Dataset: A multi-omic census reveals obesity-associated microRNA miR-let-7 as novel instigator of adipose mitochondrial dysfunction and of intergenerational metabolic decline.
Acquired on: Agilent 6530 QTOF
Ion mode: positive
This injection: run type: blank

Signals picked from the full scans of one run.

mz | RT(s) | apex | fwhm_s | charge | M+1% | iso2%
138.964 | 243 | 7.7e2 | 6 | - | - | -
556.270 | 244 | 8.5e2 | 4 | - | - | -
114.088 | 244 | 2.9e3 | 4 | - | - | -
194.121 | 244 | 1.2e3 | 4 | - | - | -
338.181 | 244 | 9.3e2 | 2 | - | - | -
242.008 | 244 | 8.6e2 | 4 | - | - | -
247.944 | 244 | 7.9e2 | 14 | - | - | -
257.967 | 244 | 7.6e2 | 3 | - | - | -
227.090 | 244 | 1.8e3 | 6 | - | - | -
360.165 | 244 | 1.7e3 | 3 | - | - | -
363.022 | 244 | 1.3e3 | 2 | - | - | -
437.139 | 244 | 9.0e2 | 2 | - | - | -
362.178 | 245 | 1.1e3 | 2 | - | - | -
157.084 | 245 | 7.8e2 | 5 | - | - | -
183.097 | 245 | 2.6e3 | 4 | - | - | -
145.036 | 245 | 1.1e3 | 4 | - | - | -
125.095 | 245 | 7.7e2 | 4 | - | - | -
143.104 | 245 | 2.6e3 | 15 | - | - | -
716.123 | 245 | 1.1e3 | 45 | - | - | -
279.145 | 246 | 1.3e3 | 3 | - | - | -
365.179 | 246 | 1.1e3 | 3 | - | - | -
315.183 | 246 | 9.2e2 | 1 | - | - | -
111.045 | 246 | 8.2e2 | 2 | - | - | -
533.175 | 246 | 3.5e3 | 3 | - | - | -
539.186 | 246 | 3.2e3 | 3 | - | - | -
144.034 | 246 | 1.2e3 | 2 | - | - | -
82.022 | 246 | 7.8e2 | 4 | - | - | -
133.086 | 246 | 2.5e3 | 2 | - | - | -
367.128 | 246 | 1.9e3 | 2 | - | - | -
89.060 | 246 | 1.9e3 | 2 | - | - | -
159.010 | 246 | 1.4e3 | 3 | - | - | -
549.137 | 246 | 1.4e3 | 2 | - | - | -
98.982 | 246 | 1.1e3 | 2 | - | - | -
129.056 | 246 | 8.4e2 | 3 | - | - | -
161.064 | 247 | 2.6e3 | 1 | - | - | -
177.113 | 247 | 1.7e3 | 3 | - | - | -
145.034 | 247 | 1.2e3 | 8 | - | - | -
209.125 | 247 | 8.2e2 | 3 | - | - | -
158.096 | 247 | 3.1e3 | 7 | - | - | -
150.090 | 247 | 1.7e3 | 2 | - | - | -
149.986 | 247 | 1.3e3 | 26 | - | - | -
198.000 | 247 | 9.5e2 | 11 | - | - | -
256.173 | 248 | 1.2e3 | 5 | - | - | -
333.117 | 248 | 1.1e3 | 2 | - | - | -
226.105 | 248 | 2.7e3 | 2 | - | - | -
600.292 | 248 | 9.2e2 | 3 | - | - | -
186.112 | 248 | 3.5e3 | 2 | - | - | -
509.200 | 248 | 3.2e3 | 2 | - | - | -
159.972 | 248 | 1.4e3 | 3 | - | - | -
531.180 | 248 | 1.3e3 | 2 | - | - | -
184.989 | 248 | 1.2e3 | 3 | - | - | -
183.988 | 248 | 8.7e2 | 2 | - | - | -
103.956 | 248 | 8.6e2 | 9 | - | - | -
102.085 | 248 | 8.0e2 | 7 | - | - | -
299.160 | 249 | 1.5e3 | 1 | - | - | -
103.040 | 249 | 1.2e3 | 2 | - | - | -
142.961 | 249 | 1.1e3 | 12 | - | - | -
357.093 | 249 | 1.0e3 | 2 | - | - | -
322.140 | 249 | 9.9e2 | 1 | - | - | -
140.961 | 249 | 9.3e2 | 4 | - | - | -
289.126 | 249 | 2.7e3 | 1 | - | - | -
959.965 | 249 | 1.5e3 | 49 | - | - | -
98.984 | 249 | 1.5e3 | 6 | - | - | -
149.950 | 249 | 8.1e2 | 8 | - | - | -
262.146 | 249 | 1.9e3 | 1 | - | - | -
139.966 | 249 | 9.3e2 | 4 | - | - | -
157.086 | 249 | 7.6e2 | 5 | - | - | -
149.059 | 250 | 2.7e3 | 2 | - | - | -
443.213 | 250 | 1.5e3 | 1 | - | - | -
105.036 | 250 | 1.3e3 | 3 | - | - | -
206.152 | 250 | 1.1e3 | 3 | - | - | -
389.181 | 250 | 9.5e2 | 4 | - | - | -
487.178 | 250 | 3.3e3 | 2 | - | - | -
140.963 | 250 | 1.2e3 | 9 | - | - | -
100.184 | 250 | 9.2e2 | 4 | - | - | -
77.040 | 250 | 7.7e2 | 1 | - | - | -
209.138 | 250 | 2.3e3 | 2 | - | - | -
599.182 | 250 | 1.2e3 | 2 | - | - | -
142.964 | 250 | 1.1e3 | 6 | - | - | -
226.014 | 250 | 9.6e2 | 7 | - | - | -
644.321 | 250 | 9.3e2 | 3 | - | - | -
423.216 | 250 | 7.9e2 | 3 | - | - | -
226.111 | 250 | 7.7e2 | 6 | - | - | -
231.119 | 251 | 1.6e3 | 3 | - | - | -
113.060 | 251 | 1.3e3 | 3 | - | - | -
217.107 | 251 | 1.3e3 | 4 | - | - | -
593.161 | 251 | 1.3e3 | 2 | - | - | -
226.162 | 251 | 1.1e3 | 2 | - | - | -
413.258 | 251 | 9.2e2 | 5 | - | - | -
142.055 | 251 | 8.0e2 | 6 | - | - | -
68.994 | 251 | 2.3e3 | 19 | - | - | -
136.056 | 251 | 1.8e3 | 5 | - | - | -
333.120 | 251 | 8.7e2 | 2 | - | - | -
206.154 | 252 | 7.8e2 | 2 | - | - | -
249.156 | 252 | 2.2e3 | 7 | - | - | -
181.084 | 252 | 1.1e3 | 3 | - | - | -
184.986 | 252 | 1.0e3 | 3 | - | - | -
141.090 | 252 | 8.2e2 | 6 | - | - | -
441.200 | 253 | 3.2e3 | 2 | 1 | 37 | -
225.111 | 253 | 2.4e3 | 8 | - | - | -
